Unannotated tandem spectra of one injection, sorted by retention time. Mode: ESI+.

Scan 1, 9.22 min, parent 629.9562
<99.088, 0.485> <115.081, 0.379> <117.096, 0.917>
<157.129, 1.000> <175.136, 0.353> <351.231, 0.344>
<355.079, 0.502> <389.256, 0.604> <505.335, 0.353>
<626.671, 0.691>

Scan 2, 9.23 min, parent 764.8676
<117.096, 0.237> <175.137, 0.307> <389.254, 0.285>
<409.269, 0.308> <438.290, 0.348> <447.296, 0.327>
<467.317, 0.205> <496.329, 0.201> <505.337, 0.247>
<554.372, 0.255> <621.418, 0.222> <679.455, 0.191>
<737.503, 0.245> <764.865, 1.000>

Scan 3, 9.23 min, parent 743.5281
<99.087, 0.355> <108.092, 0.233> <115.081, 0.257>
<117.097, 1.000> <175.138, 0.575> <233.179, 0.318>
<380.247, 0.234> <389.255, 0.212> <438.291, 0.355>
<447.290, 0.370> <467.314, 0.374> <621.424, 0.421>
<679.469, 0.329> <737.507, 0.249>

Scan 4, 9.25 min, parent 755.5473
<117.097, 1.000> <157.129, 0.543> <175.137, 0.884>
<233.178, 0.452> <389.253, 0.426> <409.271, 0.340>
<438.290, 0.469> <447.296, 0.437> <467.309, 0.405>
<496.328, 0.328> <505.337, 0.454> <563.380, 0.504>
<621.422, 0.346> <679.461, 0.388>

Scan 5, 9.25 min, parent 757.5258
<117.096, 0.369> <157.128, 0.221> <175.137, 0.324>
<233.179, 0.173> <389.253, 0.184> <438.290, 0.177>
<447.293, 0.227> <467.310, 0.194> <505.337, 0.305>
<563.378, 0.193> <621.422, 0.194> <679.458, 0.239>
<737.499, 0.224> <757.520, 1.000>

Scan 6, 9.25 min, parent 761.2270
<117.097, 0.387> <175.137, 0.237> <233.178, 0.233>
<409.268, 0.286> <438.290, 0.267> <447.295, 0.226>
<467.312, 0.353> <467.817, 0.249> <505.339, 0.273>
<525.358, 0.302> <737.503, 0.341> <757.519, 0.698>
<758.023, 1.000> <758.522, 0.533>

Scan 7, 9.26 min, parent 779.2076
<117.097, 0.132> <157.128, 0.092> <175.137, 0.148>
<186.129, 0.083> <380.248, 0.085> <389.255, 0.092>
<438.290, 0.084> <460.304, 0.152> <467.315, 0.093>
<489.323, 0.110> <505.343, 0.084> <518.347, 0.103>
<621.422, 0.093> <779.204, 1.000>

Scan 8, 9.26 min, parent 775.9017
<117.097, 1.000> <175.138, 0.789> <186.129, 0.502>
<233.178, 0.411> <409.269, 0.401> <431.282, 0.531>
<447.295, 0.453> <460.305, 0.456> <467.312, 0.496>
<489.325, 0.716> <496.335, 0.556> <518.346, 0.398>
<679.459, 0.517> <737.501, 0.419>

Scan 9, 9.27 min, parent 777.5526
<87.052, 0.453> <99.086, 0.520> <117.096, 1.000>
<157.128, 0.630> <175.138, 0.651> <389.253, 0.542>
<402.261, 0.455> <409.271, 0.600> <431.284, 0.542>
<433.279, 0.491> <447.294, 0.530> <460.307, 0.591>
<679.462, 0.458> <737.504, 0.651>

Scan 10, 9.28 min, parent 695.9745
<87.051, 1.000> <99.083, 0.169> <115.080, 0.162>
<117.095, 0.272> <175.139, 0.264> <184.895, 0.157>
<203.132, 0.176> <233.176, 0.264> <476.300, 0.157>
<518.341, 0.210> <525.339, 0.166> <526.345, 0.178>
<591.402, 0.201> <695.971, 0.614>

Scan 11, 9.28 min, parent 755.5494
<115.081, 0.338> <117.097, 1.000> <175.137, 0.956>
<186.131, 0.331> <233.180, 0.415> <389.251, 0.359>
<409.273, 0.434> <438.292, 0.398> <447.297, 0.574>
<467.311, 0.534> <505.335, 0.353> <563.380, 0.377>
<621.423, 0.396> <679.463, 0.397>

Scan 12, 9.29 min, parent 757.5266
<117.096, 0.646> <175.139, 0.392> <233.179, 0.362>
<389.252, 0.355> <409.271, 0.300> <438.291, 0.409>
<447.295, 0.535> <496.334, 0.429> <505.337, 0.366>
<563.380, 0.336> <621.420, 0.361> <679.462, 0.327>
<737.502, 0.337> <757.525, 1.000>

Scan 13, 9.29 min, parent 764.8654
<117.096, 0.291> <175.138, 0.239> <380.248, 0.163>
<389.255, 0.178> <409.270, 0.239> <438.289, 0.304>
<447.294, 0.285> <467.313, 0.221> <496.337, 0.277>
<505.334, 0.177> <525.356, 0.252> <554.373, 0.165>
<679.459, 0.174> <764.862, 1.000>

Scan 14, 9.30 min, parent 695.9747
<87.051, 1.000> <99.083, 0.089> <117.096, 0.284>
<175.139, 0.177> <203.133, 0.208> <233.181, 0.093>
<447.289, 0.087> <468.304, 0.102> <475.305, 0.084>
<591.380, 0.096> <643.424, 0.093> <675.451, 0.135>
<692.466, 0.089> <695.966, 0.460>

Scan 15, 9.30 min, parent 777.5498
<99.087, 0.603> <117.097, 1.000> <157.127, 0.534>
<175.139, 0.977> <186.130, 0.443> <233.180, 0.646>
<409.269, 0.449> <431.286, 0.467> <438.293, 0.524>
<489.320, 0.455> <505.337, 0.447> <665.447, 0.545>
<723.489, 0.721> <737.508, 0.603>

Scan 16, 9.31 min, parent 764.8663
<117.097, 0.240> <175.138, 0.193> <233.180, 0.175>
<409.271, 0.249> <438.292, 0.258> <447.294, 0.197>
<467.311, 0.218> <496.335, 0.183> <505.335, 0.198>
<525.349, 0.173> <621.418, 0.173> <679.456, 0.180>
<737.501, 0.194> <764.866, 1.000>

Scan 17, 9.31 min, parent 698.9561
<87.050, 0.255> <117.097, 0.058> <175.136, 0.045>
<203.131, 0.066> <417.252, 0.046> <591.374, 0.045>
<675.955, 0.054> <685.199, 0.030> <695.965, 0.133>
<696.219, 0.219> <696.470, 0.201> <696.718, 0.080>
<696.983, 0.050> <698.955, 1.000>

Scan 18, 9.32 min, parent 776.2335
<99.087, 0.440> <117.097, 1.000> <157.126, 0.463>
<175.138, 0.691> <233.177, 0.548> <380.247, 0.409>
<402.259, 0.516> <431.281, 0.403> <438.287, 0.503>
<467.308, 0.497> <496.332, 0.450> <518.346, 0.425>
<563.379, 0.415> <737.504, 0.514>

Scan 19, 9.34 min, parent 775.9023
<117.096, 1.000> <157.126, 0.470> <175.139, 0.704>
<409.273, 0.375> <438.292, 0.442> <447.291, 0.417>
<460.302, 0.501> <467.314, 0.377> <489.324, 0.501>
<491.322, 0.402> <518.348, 0.478> <525.350, 0.392>
<547.365, 0.436> <737.512, 0.365>

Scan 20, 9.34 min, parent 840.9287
<99.086, 0.528> <117.097, 0.940> <157.111, 0.515>
<157.126, 0.950> <175.137, 0.902> <186.130, 0.688>
<233.180, 0.741> <409.271, 0.609> <438.292, 0.596>
<467.313, 1.000> <505.334, 0.523> <525.357, 0.708>
<554.378, 0.588> <621.418, 0.815>

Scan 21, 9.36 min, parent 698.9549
<87.050, 0.304> <117.096, 0.076> <175.139, 0.101>
<203.132, 0.073> <417.248, 0.068> <675.952, 0.074>
<695.473, 0.075> <695.727, 0.081> <695.972, 0.267>
<696.222, 0.354> <696.474, 0.438> <696.721, 0.301>
<696.975, 0.079> <698.953, 1.000>

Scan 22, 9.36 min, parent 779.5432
<117.096, 0.262> <175.138, 0.214> <233.180, 0.097>
<402.263, 0.112> <409.272, 0.116> <431.283, 0.100>
<438.293, 0.152> <447.297, 0.104> <460.303, 0.103>
<467.310, 0.107> <525.352, 0.132> <547.365, 0.100>
<563.377, 0.098> <779.540, 1.000>

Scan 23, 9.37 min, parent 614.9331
<87.052, 0.738> <117.097, 0.617> <157.127, 1.000>
<184.894, 0.837> <594.400, 0.589> <611.391, 0.986>
<611.899, 0.901> <612.395, 0.724> <612.907, 0.709>

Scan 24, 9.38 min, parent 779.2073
<117.097, 0.204> <175.138, 0.100> <233.178, 0.090>
<431.286, 0.080> <433.279, 0.081> <438.293, 0.075>
<447.293, 0.076> <467.313, 0.079> <489.321, 0.091>
<496.330, 0.096> <518.344, 0.078> <563.378, 0.087>
<679.462, 0.076> <779.203, 1.000>

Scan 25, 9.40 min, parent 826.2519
<87.050, 0.341> <99.086, 0.522> <108.093, 0.354>
<115.081, 0.428> <117.096, 0.828> <157.128, 0.525>
<175.138, 1.000> <233.179, 0.600> <389.252, 0.496>
<475.309, 0.351> <621.424, 0.482> <679.458, 0.303>
<737.505, 0.341> <795.550, 0.319>

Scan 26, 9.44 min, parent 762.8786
<117.097, 1.000> <175.138, 0.694> <389.254, 0.486>
<409.271, 0.551> <438.293, 0.621> <447.296, 0.610>
<467.312, 0.663> <496.334, 0.673> <505.338, 0.604>
<525.354, 0.516> <563.378, 0.576> <621.420, 0.539>
<679.462, 0.660> <737.503, 0.609>

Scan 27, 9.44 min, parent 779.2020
<117.097, 0.149> <175.138, 0.151> <233.180, 0.094>
<409.271, 0.107> <431.280, 0.095> <433.278, 0.094>
<438.293, 0.120> <447.297, 0.088> <460.306, 0.092>
<467.315, 0.111> <489.324, 0.090> <518.349, 0.090>
<576.385, 0.090> <779.205, 1.000>

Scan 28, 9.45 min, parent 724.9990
<87.051, 1.000> <115.081, 0.115> <117.097, 0.340>
<133.096, 0.109> <175.139, 0.213> <203.130, 0.211>
<233.180, 0.213> <261.173, 0.229> <475.305, 0.124>
<707.475, 0.146> <721.443, 0.105> <721.743, 0.198>
<721.988, 0.144> <722.236, 0.138>

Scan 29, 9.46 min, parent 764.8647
<117.097, 0.248> <175.138, 0.185> <389.254, 0.169>
<409.270, 0.298> <438.291, 0.309> <447.296, 0.229>
<467.312, 0.318> <496.333, 0.248> <505.336, 0.211>
<525.354, 0.240> <554.373, 0.192> <679.460, 0.216>
<737.504, 0.215> <764.863, 1.000>

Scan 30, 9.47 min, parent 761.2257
<117.097, 0.928> <175.138, 0.739> <389.255, 0.777>
<409.270, 1.000> <438.291, 0.934> <447.295, 0.886>
<467.313, 0.947> <496.331, 0.882> <505.336, 0.876>
<525.355, 0.795> <563.378, 0.563> <621.423, 0.666>
<679.463, 0.800> <737.501, 0.887>

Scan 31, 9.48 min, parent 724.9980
<87.050, 1.000> <99.088, 0.155> <115.080, 0.114>
<117.098, 0.347> <175.137, 0.321> <203.134, 0.285>
<261.174, 0.125> <341.197, 0.118> <704.467, 0.154>
<704.972, 0.144> <721.501, 0.325> <721.736, 0.188>
<721.988, 0.233> <722.481, 0.219>

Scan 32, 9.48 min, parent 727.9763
<81.037, 0.044> <87.051, 0.291> <115.081, 0.036>
<117.096, 0.047> <145.092, 0.029> <200.125, 0.035>
<203.132, 0.089> <261.174, 0.045> <417.252, 0.035>
<685.464, 0.037> <704.479, 0.044> <704.971, 0.032>
<725.496, 0.037> <727.977, 1.000>

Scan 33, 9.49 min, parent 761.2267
<117.097, 0.758> <175.138, 0.656> <389.255, 0.523>
<409.270, 0.711> <438.292, 0.867> <447.296, 0.750>
<467.312, 1.000> <496.333, 0.791> <525.353, 0.622>
<554.376, 0.631> <563.377, 0.563> <621.422, 0.577>
<679.463, 0.710> <737.506, 0.657>

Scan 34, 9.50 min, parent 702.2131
<223.069, 0.473> <225.048, 0.179> <281.054, 0.193>
<285.013, 0.265> <299.065, 0.578> <355.073, 1.000>
<356.074, 0.492> <357.070, 0.277> <359.032, 0.536>
<371.105, 0.417> <429.091, 0.329> <698.458, 0.209>
<698.955, 0.383> <699.469, 0.168>

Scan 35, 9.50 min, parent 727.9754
<87.050, 0.254> <117.098, 0.073> <145.092, 0.029>
<175.138, 0.054> <203.134, 0.049> <233.176, 0.032>
<505.340, 0.031> <649.415, 0.049> <704.474, 0.045>
<704.977, 0.030> <705.480, 0.029> <707.464, 0.035>
<725.484, 0.027> <727.977, 1.000>

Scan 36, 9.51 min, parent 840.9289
<87.050, 0.334> <99.087, 0.404> <115.081, 0.406>
<117.096, 1.000> <157.127, 0.562> <175.138, 0.690>
<186.131, 0.401> <233.178, 0.394> <438.293, 0.443>
<467.309, 0.539> <496.334, 0.587> <563.383, 0.373>
<737.508, 0.397> <795.544, 0.525>

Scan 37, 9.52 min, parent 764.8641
<117.097, 0.206> <175.138, 0.161> <380.249, 0.180>
<389.254, 0.155> <409.271, 0.224> <438.291, 0.245>
<447.296, 0.211> <467.311, 0.251> <496.332, 0.209>
<505.336, 0.184> <525.357, 0.183> <679.459, 0.176>
<737.500, 0.170> <764.865, 1.000>

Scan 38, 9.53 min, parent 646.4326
<117.096, 0.083> <157.128, 0.187> <175.136, 0.071>
<233.178, 0.059> <380.253, 0.064> <438.297, 0.093>
<447.295, 0.054> <467.309, 0.069> <525.355, 0.059>
<563.377, 0.047> <612.420, 0.051> <623.412, 0.073>
<644.453, 0.051> <646.429, 1.000>

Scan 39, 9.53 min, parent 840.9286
<99.087, 0.524> <115.082, 0.483> <117.097, 1.000>
<157.126, 0.488> <175.137, 0.916> <186.130, 0.644>
<233.179, 0.576> <409.270, 0.604> <438.291, 0.681>
<447.299, 0.487> <467.312, 0.641> <554.373, 0.441>
<555.368, 0.423> <795.544, 0.615>

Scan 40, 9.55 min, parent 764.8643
<117.097, 0.154> <389.253, 0.166> <409.269, 0.224>
<438.290, 0.249> <447.296, 0.209> <467.311, 0.269>
<467.812, 0.155> <496.331, 0.210> <505.335, 0.187>
<525.354, 0.203> <554.374, 0.163> <679.461, 0.192>
<737.504, 0.186> <764.863, 1.000>

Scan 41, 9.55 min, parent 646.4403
<87.051, 0.772> <157.130, 1.000> <175.138, 0.915>
<403.762, 0.473> <432.278, 0.569> <438.295, 0.527>
<467.316, 0.553> <487.325, 0.904> <497.338, 0.484>
<554.376, 0.750> <577.380, 0.659> <606.416, 0.495>
<644.104, 0.639> <644.435, 0.702>

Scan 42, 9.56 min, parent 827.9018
<99.086, 0.083> <115.081, 0.112> <117.097, 0.194>
<157.127, 0.159> <175.139, 0.154> <186.130, 0.105>
<233.177, 0.152> <438.294, 0.107> <447.296, 0.120>
<475.311, 0.120> <563.376, 0.090> <679.460, 0.082>
<737.498, 0.100> <827.902, 1.000>

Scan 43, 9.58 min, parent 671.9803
<87.050, 0.257> <117.096, 0.345> <175.135, 0.234>
<395.258, 0.265> <409.271, 0.173> <424.277, 0.186>
<447.295, 0.198> <453.296, 0.209> <496.337, 0.193>
<540.860, 0.177> <642.422, 0.184> <669.431, 1.000>
<669.934, 0.769> <670.439, 0.440>

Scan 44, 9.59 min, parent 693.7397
<87.049, 0.133> <99.089, 0.111> <117.098, 0.169>
<175.139, 0.201> <410.259, 0.109> <467.315, 0.113>
<505.333, 0.114> <525.356, 0.159> <674.202, 0.169>
<679.460, 0.171> <690.475, 1.000> <690.975, 0.961>
<691.472, 0.627> <691.980, 0.230>

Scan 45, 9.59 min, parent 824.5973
<99.087, 0.605> <108.093, 0.389> <117.097, 1.000>
<175.137, 0.872> <233.180, 0.526> <388.244, 0.446>
<438.296, 0.461> <475.307, 0.423> <496.334, 0.520>
<504.330, 0.459> <533.354, 0.413> <562.871, 0.425>
<737.506, 0.440> <795.551, 0.391>

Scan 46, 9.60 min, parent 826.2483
<87.051, 0.394> <99.087, 0.468> <108.092, 0.334>
<115.081, 0.401> <117.097, 0.903> <137.112, 0.334>
<157.128, 0.497> <175.138, 1.000> <233.180, 0.645>
<417.265, 0.408> <447.297, 0.396> <475.308, 0.384>
<533.349, 0.345> <737.500, 0.341>

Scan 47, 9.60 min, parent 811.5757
<99.086, 0.249> <117.096, 1.000> <157.126, 0.292>
<175.137, 0.960> <186.128, 0.358> <233.179, 0.640>
<291.220, 0.251> <361.221, 0.269> <389.253, 0.256>
<438.293, 0.313> <447.296, 0.246> <453.296, 0.244>
<467.315, 0.259> <737.507, 0.312>

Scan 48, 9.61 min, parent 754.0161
<87.050, 0.865> <99.087, 0.499> <115.082, 0.536>
<117.097, 1.000> <175.138, 0.798> <233.179, 0.664>
<389.254, 0.508> <438.291, 0.721> <447.294, 0.688>
<467.312, 0.668> <496.332, 0.651> <505.340, 0.640>
<563.382, 0.504> <679.461, 0.642>

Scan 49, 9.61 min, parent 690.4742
<87.051, 0.103> <115.080, 0.151> <117.097, 0.235>
<157.127, 0.127> <175.138, 0.227> <371.242, 0.100>
<440.267, 0.095> <496.333, 0.129> <525.858, 0.098>
<554.375, 0.088> <621.404, 0.102> <674.204, 0.134>
<679.462, 0.092> <690.472, 1.000>

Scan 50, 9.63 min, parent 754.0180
<87.051, 1.000> <108.092, 0.391> <115.082, 0.328>
<117.096, 0.889> <175.138, 0.706> <233.179, 0.392>
<389.254, 0.484> <438.290, 0.324> <447.296, 0.424>
<467.310, 0.423> <505.335, 0.408> <563.379, 0.445>
<679.463, 0.363> <737.506, 0.375>

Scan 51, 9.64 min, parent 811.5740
<99.086, 0.320> <115.083, 0.401> <117.097, 1.000>
<157.127, 0.380> <175.138, 0.849> <186.128, 0.394>
<233.178, 0.413> <447.300, 0.279> <453.297, 0.307>
<505.337, 0.273> <525.353, 0.261> <598.400, 0.302>
<679.457, 0.305> <737.502, 0.355>

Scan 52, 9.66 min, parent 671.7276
<87.050, 0.364> <117.096, 0.601> <157.128, 0.686>
<175.139, 0.536> <366.235, 0.237> <419.259, 0.234>
<431.276, 0.240> <453.293, 0.273> <467.315, 0.327>
<496.322, 0.240> <540.358, 0.284> <653.417, 0.244>
<669.434, 1.000> <669.933, 0.652>

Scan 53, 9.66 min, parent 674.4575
<115.083, 0.185> <117.098, 0.509> <157.127, 0.285>
<175.140, 0.294> <233.178, 0.217> <409.273, 0.230>
<433.282, 0.184> <438.291, 0.174> <447.295, 0.234>
<468.301, 0.178> <482.317, 0.176> <525.348, 0.230>
<554.372, 0.185> <674.463, 1.000>

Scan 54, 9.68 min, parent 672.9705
<87.051, 0.503> <99.087, 0.673> <115.082, 0.391>
<117.095, 1.000> <157.128, 0.930> <175.136, 0.539>
<233.180, 0.557> <409.268, 0.537> <438.293, 0.515>
<511.838, 0.385> <518.344, 0.385> <669.436, 0.858>
<669.938, 0.780> <670.435, 0.613>

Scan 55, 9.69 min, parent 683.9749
<117.096, 0.973> <157.125, 0.507> <175.137, 1.000>
<177.117, 0.634> <233.182, 0.664> <380.249, 0.644>
<409.271, 0.631> <438.291, 0.743> <447.280, 0.512>
<467.313, 0.527> <496.330, 0.718> <518.347, 0.502>
<525.350, 0.525> <621.416, 0.505>

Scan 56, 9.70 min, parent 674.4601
<87.050, 0.183> <99.087, 0.142> <117.097, 0.275>
<157.128, 0.349> <175.136, 0.189> <233.179, 0.149>
<467.308, 0.189> <467.812, 0.169> <496.332, 0.147>
<496.837, 0.136> <540.352, 0.143> <554.374, 0.140>
<569.374, 0.137> <674.457, 1.000>

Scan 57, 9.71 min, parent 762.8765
<117.097, 0.938> <175.138, 0.769> <389.253, 0.577>
<409.270, 0.728> <438.291, 0.827> <447.296, 0.876>
<467.314, 1.000> <496.329, 0.809> <505.337, 0.786>
<525.353, 0.558> <563.378, 0.743> <621.422, 0.731>
<679.461, 0.897> <737.504, 0.916>

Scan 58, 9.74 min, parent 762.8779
<117.097, 0.973> <175.138, 0.743> <389.254, 0.638>
<409.270, 0.739> <438.291, 0.942> <447.297, 1.000>
<467.312, 0.807> <496.334, 0.879> <505.337, 0.623>
<525.355, 0.681> <563.379, 0.733> <621.420, 0.686>
<679.464, 0.766> <737.505, 0.822>

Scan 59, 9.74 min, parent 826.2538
<99.087, 0.547> <117.096, 1.000> <157.126, 0.585>
<175.138, 0.958> <186.129, 0.605> <233.181, 0.467>
<447.299, 0.448> <467.312, 0.465> <475.308, 0.364>
<504.331, 0.378> <505.333, 0.455> <563.379, 0.480>
<621.421, 0.449> <679.461, 0.397>

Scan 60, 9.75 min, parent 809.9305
<108.091, 0.404> <117.097, 1.000> <157.127, 0.438>
<175.138, 0.806> <233.179, 0.425> <395.256, 0.492>
<424.275, 0.415> <447.296, 0.379> <453.297, 0.486>
<482.314, 0.405> <511.338, 0.498> <569.380, 0.389>
<709.474, 0.435> <767.514, 0.478>

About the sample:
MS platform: impact
Study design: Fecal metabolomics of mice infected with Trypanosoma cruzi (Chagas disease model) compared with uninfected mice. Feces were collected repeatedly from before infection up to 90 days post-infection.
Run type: pooled QC
Method: LC-MS C18 positive ESI, maXis Impact
Tags: Chagas, fecal, Trypanosoma cruzi
